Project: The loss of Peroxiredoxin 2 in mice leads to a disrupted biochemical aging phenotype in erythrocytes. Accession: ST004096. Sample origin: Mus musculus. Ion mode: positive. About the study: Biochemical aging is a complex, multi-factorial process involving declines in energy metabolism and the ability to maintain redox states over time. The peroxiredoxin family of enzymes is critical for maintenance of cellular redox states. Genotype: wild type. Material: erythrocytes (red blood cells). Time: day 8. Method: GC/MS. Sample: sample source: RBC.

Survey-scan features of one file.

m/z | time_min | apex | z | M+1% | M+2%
72.1 | 7.04 | 3.1e5 | - | - | -
147.3 | 7.10 | 3.0e5 | - | - | -
112.1 | 7.10 | 6.1e5 | 1 | 9 | -
73.1 | 7.12 | 1.1e6 | 1 | 12 | -
218.1 | 7.12 | 3.3e5 | - | - | -
86.2 | 7.12 | 3.1e5 | - | - | -
73.1 | 7.25 | 1.4e6 | 1 | 11 | -
282.2 | 7.25 | 5.3e5 | 1 | 28 | 6
125.1 | 7.25 | 3.0e5 | 1 | 10 | -
126.1 | 7.42 | 8.7e5 | 1 | 9 | -
90.2 | 7.83 | 3.3e5 | - | - | -
92.1 | 7.84 | 3.9e6 | 1 | 7 | 2
91.1 | 7.84 | 3.3e6 | - | - | -
190.3 | 7.84 | 8.5e5 | 1 | 23 | 10
57.1 | 7.84 | 5.4e5 | - | - | -
77.1 | 7.84 | 3.6e5 | - | - | -
73.0 | 7.84 | 2.4e6 | 1 | 10 | -
147.1 | 7.84 | 9.9e5 | 1 | 18 | 9
281.1 | 7.84 | 9.2e5 | - | - | -
282.1 | 7.84 | 3.2e5 | - | - | -
73.0 | 7.89 | 1.1e6 | - | - | -
196.1 | 8.08 | 7.7e6 | 1 | 17 | 4
73.0 | 8.08 | 3.5e6 | 1 | 11 | 11
147.1 | 8.08 | 7.7e5 | - | - | -
195.1 | 8.08 | 6.0e5 | - | - | -
77.1 | 8.08 | 5.3e5 | 1 | 12 | 5
72.2 | 8.08 | 3.9e5 | - | - | -
232.2 | 8.13 | 5.2e5 | 1 | 26 | 16
156.1 | 8.16 | 1.9e6 | 1 | 13 | 5
73.0 | 8.16 | 1.9e6 | 1 | 11 | -
147.1 | 8.16 | 6.1e5 | 1 | 16 | -
155.2 | 8.16 | 3.2e5 | - | - | -
73.0 | 8.77 | 7.0e5 | - | - | -
246.2 | 8.84 | 4.9e5 | - | - | -
73.1 | 8.84 | 9.1e5 | - | - | -
451.2 | 9.09 | 4.8e5 | 1 | 28 | 21
73.1 | 9.10 | 5.5e5 | 1 | 11 | -
92.1 | 9.31 | 2.7e6 | 1 | 11 | 3
91.1 | 9.31 | 2.5e6 | - | - | -
218.3 | 9.31 | 6.4e5 | 1 | 25 | -
73.0 | 9.36 | 4.3e6 | 1 | 8 | 14
277.2 | 9.36 | 3.4e6 | 1 | 22 | 6
292.3 | 9.36 | 1.3e6 | 1 | 31 | 7
57.1 | 9.36 | 8.5e5 | 1 | 10 | 9
221.2 | 9.36 | 5.2e5 | 1 | 27 | -
72.2 | 9.36 | 3.7e5 | - | - | -
148.1 | 9.57 | 3.5e5 | - | - | -
156.2 | 9.57 | 3.1e5 | - | - | -
73.0 | 9.58 | 3.2e6 | 1 | 11 | 13
147.1 | 9.58 | 1.6e6 | - | - | -
227.2 | 9.58 | 1.4e6 | - | - | -
203.2 | 9.58 | 9.0e5 | 1 | 23 | 9
228.2 | 9.58 | 4.0e5 | - | - | -
128.1 | 9.58 | 4.0e5 | - | - | -
317.2 | 9.58 | 3.3e5 | - | - | -
126.2 | 9.58 | 3.2e5 | 1 | 18 | -
73.1 | 9.64 | 6.8e5 | - | - | -
72.0 | 9.72 | 1.2e6 | - | - | -
116.0 | 9.72 | 6.2e5 | - | - | -
83.1 | 9.72 | 4.5e5 | - | - | -
115.3 | 9.72 | 3.9e5 | - | - | -
105.0 | 9.72 | 3.2e5 | 1 | 13 | 29
73.0 | 9.73 | 1.9e7 | 1 | 10 | -
117.0 | 9.73 | 1.6e7 | 1 | 7 | 3
75.0 | 9.73 | 1.5e7 | 1 | 6 | 4
271.3 | 9.73 | 1.3e7 | 1 | 20 | 6
129.0 | 9.73 | 6.1e6 | 1 | 15 | -
132.1 | 9.73 | 3.5e6 | 1 | 18 | 5
55.1 | 9.73 | 3.4e6 | - | - | -
145.1 | 9.73 | 2.8e6 | 1 | 15 | -
131.1 | 9.73 | 2.4e6 | - | - | -
69.1 | 9.73 | 1.4e6 | - | - | -
57.1 | 9.73 | 8.8e5 | - | - | -
56.1 | 9.73 | 6.1e5 | - | - | -
227.2 | 9.73 | 5.8e5 | - | - | -
201.2 | 9.73 | 5.7e5 | 1 | 23 | 7
61.1 | 9.73 | 5.7e5 | 1 | 10 | 13
71.1 | 9.73 | 5.6e5 | - | - | -
67.1 | 9.73 | 5.4e5 | - | - | -
243.2 | 9.73 | 5.0e5 | 1 | 14 | 9
97.1 | 9.73 | 4.5e5 | - | - | -
95.1 | 9.73 | 4.3e5 | - | - | -
98.1 | 9.73 | 4.1e5 | - | - | -
81.1 | 9.73 | 3.9e5 | - | - | -
143.1 | 9.73 | 3.8e5 | - | - | -
269.4 | 9.73 | 3.7e5 | - | - | -
59.1 | 9.73 | 3.6e5 | - | - | -
70.1 | 9.73 | 3.4e5 | - | - | -
143.8 | 9.73 | 3.3e5 | - | - | -
185.2 | 9.73 | 3.2e5 | 1 | 23 | -
270.4 | 9.73 | 9.2e5 | - | - | -
128.2 | 9.73 | 5.9e5 | - | - | -
357.2 | 9.75 | 4.2e5 | 1 | 28 | 13
299.1 | 9.75 | 5.8e5 | - | - | -
253.1 | 9.84 | 7.6e5 | 1 | 27 | 18
155.1 | 9.85 | 4.5e5 | - | - | -
73.0 | 9.85 | 1.3e6 | - | - | -
156.1 | 9.85 | 7.3e5 | 1 | 17 | 13
75.0 | 9.85 | 4.0e5 | - | - | -
299.1 | 10.04 | 1.1e6 | - | - | -
357.2 | 10.04 | 5.5e5 | 1 | 33 | 15
315.2 | 10.04 | 3.7e5 | 1 | 17 | 9
387.2 | 10.04 | 3.7e5 | 1 | 22 | 23
301.2 | 10.04 | 3.6e5 | - | - | -
218.1 | 10.04 | 1.7e7 | 1 | 19 | 7
73.0 | 10.04 | 1.6e7 | 1 | 8 | 9
226.1 | 10.04 | 6.6e6 | 1 | 25 | -
147.1 | 10.04 | 3.1e6 | - | - | -
228.1 | 10.04 | 2.3e6 | 1 | 14 | 6
72.1 | 10.04 | 1.3e6 | - | - | -
100.1 | 10.04 | 1.2e6 | - | - | -
300.2 | 10.04 | 1.0e6 | - | - | -
146.3 | 10.04 | 7.2e5 | - | - | -
148.1 | 10.04 | 6.6e5 | - | - | -
216.3 | 10.04 | 6.3e5 | - | - | -
225.1 | 10.04 | 5.8e5 | - | - | -
132.0 | 10.04 | 5.1e5 | - | - | -
59.1 | 10.04 | 5.1e5 | - | - | -
211.1 | 10.04 | 4.7e5 | - | - | -
125.1 | 10.04 | 4.6e5 | - | - | -
133.1 | 10.04 | 4.5e5 | 1 | 16 | 16
224.2 | 10.04 | 4.2e5 | - | - | -
101.1 | 10.04 | 4.0e5 | - | - | -
131.1 | 10.04 | 3.8e5 | - | - | -
124.6 | 10.04 | 3.6e5 | - | - | -
302.2 | 10.04 | 3.6e5 | - | - | -
130.1 | 10.04 | 3.3e5 | - | - | -
217.1 | 10.04 | 7.9e5 | - | - | -
103.1 | 10.04 | 3.6e5 | 1 | 12 | 14
142.2 | 10.13 | 3.2e5 | 1 | 14 | 6
73.1 | 10.52 | 6.0e5 | - | - | -
92.1 | 10.62 | 3.0e6 | 1 | 7 | 1
91.1 | 10.62 | 2.5e6 | - | - | -
57.1 | 10.62 | 4.0e5 | - | - | -
317.3 | 10.74 | 3.9e5 | - | - | -
73.1 | 10.74 | 1.2e6 | - | - | -
174.2 | 10.74 | 7.8e5 | - | - | -
156.1 | 10.74 | 4.2e5 | 1 | 9 | 6
72.4 | 10.74 | 3.5e5 | - | - | -
207.2 | 10.88 | 4.3e5 | - | - | -
117.1 | 11.36 | 1.0e6 | 1 | 10 | 7
313.3 | 11.36 | 9.0e5 | 1 | 32 | 7
145.2 | 11.36 | 3.7e5 | - | - | -
73.0 | 11.37 | 1.5e6 | - | - | -
75.0 | 11.37 | 9.7e5 | 1 | 6 | 12
129.1 | 11.37 | 4.3e5 | - | - | -
132.1 | 11.37 | 3.8e5 | - | - | -
55.1 | 11.37 | 3.7e5 | - | - | -
73.0 | 11.55 | 4.4e5 | - | - | -
274.3 | 11.62 | 8.7e5 | 1 | 25 | -
105.1 | 11.62 | 3.9e5 | - | - | -
90.2 | 11.62 | 3.7e5 | - | - | -
92.1 | 11.63 | 4.4e6 | 1 | 10 | 2
91.1 | 11.63 | 3.2e6 | - | - | -
57.1 | 11.63 | 5.3e5 | - | - | -
55.1 | 11.63 | 3.2e5 | - | - | -
133.1 | 11.63 | 3.2e5 | 1 | 10 | -
299.2 | 11.93 | 9.4e5 | 1 | 21 | 17
147.1 | 11.93 | 3.2e5 | - | - | -
73.1 | 11.94 | 8.6e5 | 1 | 10 | 23
211.2 | 11.94 | 3.5e5 | 1 | 17 | -
73.0 | 12.02 | 7.0e5 | - | - | -
75.1 | 12.07 | 4.3e5 | - | - | -
117.0 | 12.07 | 3.2e5 | 1 | 9 | 13
341.3 | 12.16 | 4.9e5 | 1 | 24 | 10
129.2 | 12.16 | 3.0e5 | - | - | -
73.0 | 12.16 | 1.2e6 | - | - | -
117.1 | 12.16 | 7.5e5 | 1 | 12 | 5
75.1 | 12.16 | 6.8e5 | 1 | 9 | 11
302.4 | 12.41 | 4.9e5 | 1 | 32 | -
92.1 | 12.42 | 3.6e6 | 1 | 7 | 2
91.1 | 12.42 | 2.4e6 | - | - | -
57.1 | 12.42 | 4.5e5 | 1 | 9 | -
90.3 | 12.42 | 3.8e5 | - | - | -
133.1 | 12.42 | 3.7e5 | 1 | 16 | 14
55.1 | 12.42 | 3.4e5 | - | - | -
92.1 | 13.07 | 3.9e6 | 1 | 7 | 1
91.1 | 13.07 | 2.6e6 | - | - | -
330.4 | 13.07 | 6.2e5 | 1 | 23 | -
57.1 | 13.07 | 4.9e5 | 1 | 11 | 10
133.1 | 13.07 | 3.4e5 | - | - | -
104.1 | 13.07 | 3.0e5 | - | - | -
105.1 | 13.07 | 3.0e5 | - | - | -
55.2 | 13.08 | 3.9e5 | - | - | -
146.9 | 13.71 | 3.0e5 | - | - | -
206.6 | 13.74 | 3.2e5 | - | - | -
206.4 | 13.88 | 3.1e5 | - | - | -
206.4 | 14.30 | 4.6e5 | - | - | -
206.2 | 14.34 | 3.7e5 | - | - | -
280.7 | 14.43 | 4.1e5 | - | - | -
280.7 | 14.57 | 4.2e5 | - | - | -
343.1 | 14.71 | 3.1e5 | 1 | 29 | -
449.5 | 14.71 | 3.0e5 | - | - | -
333.4 | 14.72 | 2.0e6 | 1 | 32 | 6
374.4 | 14.72 | 1.9e6 | 1 | 31 | 5
359.3 | 14.72 | 1.3e6 | 1 | 29 | 7
373.4 | 14.72 | 1.2e6 | - | - | -
125.1 | 14.72 | 1.2e6 | - | - | -
219.3 | 14.72 | 1.0e6 | - | - | -
151.2 | 14.72 | 9.4e5 | - | - | -
332.4 | 14.72 | 8.9e5 | - | - | -
261.3 | 14.72 | 8.6e5 | 1 | 27 | 9
150.2 | 14.72 | 8.4e5 | - | - | -
113.1 | 14.72 | 7.4e5 | - | - | -
164.2 | 14.72 | 6.7e5 | - | - | -
166.2 | 14.72 | 6.4e5 | - | - | -
110.2 | 14.72 | 6.2e5 | - | - | -
206.2 | 14.72 | 6.2e5 | - | - | -
112.2 | 14.72 | 5.5e5 | - | - | -
139.2 | 14.72 | 5.5e5 | - | - | -
260.3 | 14.72 | 5.2e5 | - | - | -
358.5 | 14.72 | 4.4e5 | - | - | -
153.2 | 14.72 | 3.9e5 | - | - | -
98.1 | 14.72 | 3.3e5 | - | - | -
464.5 | 14.72 | 3.1e5 | 1 | 29 | 12
131.1 | 14.72 | 4.3e6 | - | - | -
76.1 | 14.72 | 1.1e6 | - | - | -
165.2 | 14.72 | 8.1e5 | - | - | -
124.2 | 14.72 | 6.9e5 | - | - | -
136.2 | 14.72 | 5.3e5 | - | - | -
221.2 | 14.72 | 5.2e5 | - | - | -
179.2 | 14.72 | 5.0e5 | - | - | -
218.3 | 14.72 | 4.6e5 | - | - | -
126.2 | 14.72 | 4.6e5 | - | - | -
152.2 | 14.72 | 4.6e5 | - | - | -
82.1 | 14.72 | 4.4e5 | - | - | -
220.3 | 14.72 | 4.4e5 | - | - | -
167.2 | 14.72 | 4.3e5 | - | - | -
99.1 | 14.72 | 4.3e5 | - | - | -
190.2 | 14.72 | 3.1e5 | - | - | -
138.2 | 14.72 | 3.0e5 | - | - | -
122.2 | 14.73 | 9.5e5 | - | - | -
118.2 | 14.73 | 8.6e5 | - | - | -
205.2 | 14.73 | 6.7e5 | - | - | -
246.2 | 14.73 | 3.9e5 | - | - | -
192.3 | 14.73 | 3.2e5 | - | - | -
129.1 | 14.73 | 1.4e7 | - | - | -
73.0 | 14.73 | 1.1e7 | 1 | 11 | -
329.4 | 14.73 | 9.3e6 | 1 | 23 | 4
75.0 | 14.73 | 6.7e6 | - | - | -
368.4 | 14.73 | 6.1e6 | 1 | 25 | 5
95.1 | 14.73 | 5.4e6 | 1 | 14 | 23
119.1 | 14.73 | 4.8e6 | - | - | -
57.1 | 14.73 | 4.6e6 | 1 | 5 | 9
107.1 | 14.73 | 4.3e6 | - | - | -
121.1 | 14.73 | 4.3e6 | - | - | -
353.4 | 14.73 | 4.2e6 | 1 | 26 | 6
145.1 | 14.73 | 4.0e6 | - | - | -
55.1 | 14.73 | 4.0e6 | - | - | -
105.1 | 14.73 | 3.7e6 | - | - | -
71.1 | 14.73 | 3.5e6 | - | - | -
69.1 | 14.73 | 3.5e6 | - | - | -
328.4 | 14.73 | 3.2e6 | - | - | -
93.1 | 14.73 | 3.1e6 | - | - | -
147.1 | 14.73 | 3.1e6 | - | - | -
133.1 | 14.73 | 2.8e6 | - | - | -
91.1 | 14.73 | 2.7e6 | - | - | -
130.1 | 14.73 | 2.6e6 | - | - | -
109.1 | 14.73 | 2.6e6 | - | - | -
67.1 | 14.73 | 2.5e6 | - | - | -
120.1 | 14.73 | 2.4e6 | - | - | -
159.1 | 14.73 | 2.4e6 | - | - | -
161.2 | 14.73 | 2.3e6 | - | - | -
79.1 | 14.73 | 2.2e6 | - | - | -
135.2 | 14.73 | 2.1e6 | - | - | -
143.2 | 14.73 | 2.0e6 | - | - | -
213.2 | 14.73 | 2.0e6 | - | - | -
458.4 | 14.73 | 1.9e6 | 1 | 31 | 14
83.1 | 14.73 | 1.9e6 | 1 | 13 | 26
247.3 | 14.73 | 1.9e6 | - | - | -
255.3 | 14.73 | 1.8e6 | 1 | 25 | 12
160.2 | 14.73 | 1.6e6 | - | - | -
117.1 | 14.73 | 1.6e6 | - | - | -
163.2 | 14.73 | 1.5e6 | - | - | -
123.1 | 14.73 | 1.5e6 | - | - | -
146.2 | 14.73 | 1.4e6 | - | - | -
128.1 | 14.73 | 1.4e6 | - | - | -
149.2 | 14.73 | 1.4e6 | - | - | -
106.1 | 14.73 | 1.3e6 | - | - | -
173.2 | 14.73 | 1.3e6 | - | - | -
132.1 | 14.73 | 1.3e6 | - | - | -
327.3 | 14.73 | 1.2e6 | - | - | -
275.3 | 14.73 | 1.2e6 | 1 | 20 | -
111.1 | 14.73 | 1.2e6 | - | - | -
144.1 | 14.73 | 1.2e6 | - | - | -
203.3 | 14.73 | 1.1e6 | - | - | -
158.1 | 14.73 | 1.1e6 | - | - | -
217.3 | 14.73 | 1.1e6 | - | - | -
118.1 | 14.73 | 1.1e6 | - | - | -
108.2 | 14.73 | 1.0e6 | - | - | -
94.2 | 14.73 | 1.0e6 | - | - | -
70.2 | 14.73 | 1.0e6 | - | - | -
148.2 | 14.73 | 9.9e5 | - | - | -
157.1 | 14.73 | 9.8e5 | - | - | -
77.1 | 14.73 | 9.2e5 | - | - | -
199.2 | 14.73 | 9.0e5 | - | - | -
92.1 | 14.73 | 8.9e5 | - | - | -
134.2 | 14.73 | 8.9e5 | - | - | -
175.2 | 14.73 | 8.8e5 | - | - | -
233.2 | 14.73 | 8.8e5 | - | - | -
443.4 | 14.73 | 8.6e5 | 1 | 39 | 11
326.4 | 14.73 | 8.4e5 | - | - | -
215.3 | 14.73 | 8.2e5 | - | - | -
201.2 | 14.73 | 8.2e5 | 1 | 24 | -
193.2 | 14.73 | 8.0e5 | - | - | -
56.2 | 14.73 | 7.9e5 | - | - | -
367.3 | 14.73 | 7.6e5 | - | - | -
137.2 | 14.73 | 7.1e5 | - | - | -
185.2 | 14.73 | 7.1e5 | - | - | -
127.2 | 14.73 | 7.0e5 | - | - | -
162.2 | 14.73 | 7.0e5 | - | - | -
115.1 | 14.73 | 6.8e5 | - | - | -
301.4 | 14.73 | 6.7e5 | - | - | -
259.3 | 14.73 | 6.6e5 | - | - | -
191.2 | 14.73 | 6.5e5 | - | - | -
325.3 | 14.73 | 6.4e5 | - | - | -
246.4 | 14.73 | 6.4e5 | - | - | -
274.3 | 14.73 | 6.3e5 | - | - | -
142.1 | 14.73 | 6.2e5 | - | - | -
177.2 | 14.73 | 6.2e5 | - | - | -
116.2 | 14.73 | 6.0e5 | - | - | -
214.3 | 14.73 | 5.9e5 | - | - | -
187.2 | 14.73 | 5.9e5 | - | - | -
248.3 | 14.73 | 5.5e5 | - | - | -
80.2 | 14.73 | 5.2e5 | - | - | -
229.3 | 14.73 | 5.1e5 | - | - | -
245.3 | 14.73 | 5.0e5 | - | - | -
68.1 | 14.73 | 4.9e5 | - | - | -
174.2 | 14.73 | 4.7e5 | - | - | -
273.3 | 14.73 | 4.7e5 | - | - | -
104.1 | 14.73 | 4.7e5 | - | - | -
200.3 | 14.73 | 4.6e5 | - | - | -
172.2 | 14.73 | 4.5e5 | - | - | -
256.2 | 14.73 | 4.4e5 | - | - | -
227.2 | 14.73 | 4.2e5 | - | - | -
181.2 | 14.73 | 4.0e5 | - | - | -
340.2 | 14.73 | 3.9e5 | - | - | -
204.3 | 14.73 | 3.8e5 | - | - | -
228.3 | 14.73 | 3.7e5 | - | - | -
78.2 | 14.73 | 3.7e5 | - | - | -
156.1 | 14.73 | 3.6e5 | - | - | -
188.3 | 14.73 | 3.6e5 | - | - | -
198.2 | 14.73 | 3.6e5 | - | - | -
196.2 | 14.73 | 3.3e5 | - | - | -
183.2 | 14.73 | 3.3e5 | - | - | -
141.1 | 14.73 | 3.3e5 | - | - | -
211.3 | 14.73 | 3.2e5 | - | - | -
176.2 | 14.73 | 3.1e5 | - | - | -
195.2 | 14.73 | 3.1e5 | - | - | -
231.3 | 14.73 | 3.0e5 | - | - | -
81.1 | 14.73 | 3.9e6 | - | - | -
189.3 | 14.73 | 1.0e6 | - | - | -
155.1 | 14.73 | 7.7e5 | - | - | -
171.2 | 14.73 | 6.8e5 | - | - | -
72.0 | 14.73 | 5.5e5 | - | - | -
197.2 | 14.73 | 5.4e5 | - | - | -
101.1 | 14.73 | 4.0e5 | - | - | -
103.1 | 14.73 | 3.8e5 | - | - | -
169.2 | 14.73 | 3.8e5 | - | - | -
53.1 | 14.73 | 3.6e5 | - | - | -
89.1 | 14.73 | 3.5e5 | - | - | -
216.2 | 14.73 | 3.0e5 | - | - | -
241.2 | 14.73 | 3.0e5 | 1 | 23 | -
352.5 | 14.73 | 3.0e5 | - | - | -
206.2 | 14.88 | 4.0e5 | - | - | -
206.4 | 15.00 | 6.7e5 | - | - | -
206.2 | 15.07 | 3.1e5 | - | - | -
280.6 | 15.23 | 4.2e5 | - | - | -
206.3 | 15.23 | 3.0e5 | - | - | -
206.3 | 15.33 | 4.2e5 | - | - | -
206.1 | 15.62 | 3.1e5 | - | - | -
206.5 | 15.65 | 5.1e5 | - | - | -
146.7 | 15.67 | 3.3e5 | - | - | -
146.7 | 15.85 | 3.3e5 | - | - | -
206.6 | 15.88 | 6.7e5 | - | - | -
282.1 | 15.93 | 3.1e5 | - | - | -
206.1 | 15.97 | 3.4e5 | - | - | -
209.1 | 16.05 | 4.5e5 | 1 | 19 | 8
206.1 | 16.05 | 3.7e5 | - | - | -
133.0 | 16.06 | 3.9e5 | 1 | 14 | -
72.4 | 16.11 | 3.9e5 | - | - | -
96.0 | 16.38 | 3.1e5 | - | - | -
311.3 | 16.40 | 5.8e5 | 1 | 34 | 13
206.4 | 16.47 | 4.6e5 | - | - | -
206.2 | 16.57 | 3.4e5 | - | - | -
206.4 | 16.63 | 4.0e5 | - | - | -
209.1 | 16.72 | 4.2e5 | - | - | -
193.1 | 16.89 | 3.1e5 | - | - | -
72.4 | 16.90 | 3.8e5 | - | - | -
206.4 | 17.14 | 3.3e5 | - | - | -
206.0 | 17.14 | 3.2e5 | - | - | -
206.2 | 17.35 | 5.2e5 | - | - | -
72.4 | 17.51 | 3.3e5 | - | - | -
340.7 | 17.56 | 3.2e5 | - | - | -
206.5 | 17.61 | 5.0e5 | - | - | -
206.3 | 17.66 | 3.7e5 | - | - | -
206.4 | 17.78 | 3.9e5 | - | - | -
280.7 | 17.79 | 4.8e5 | - | - | -
72.3 | 17.80 | 3.1e5 | - | - | -
206.4 | 17.92 | 5.2e5 | - | - | -
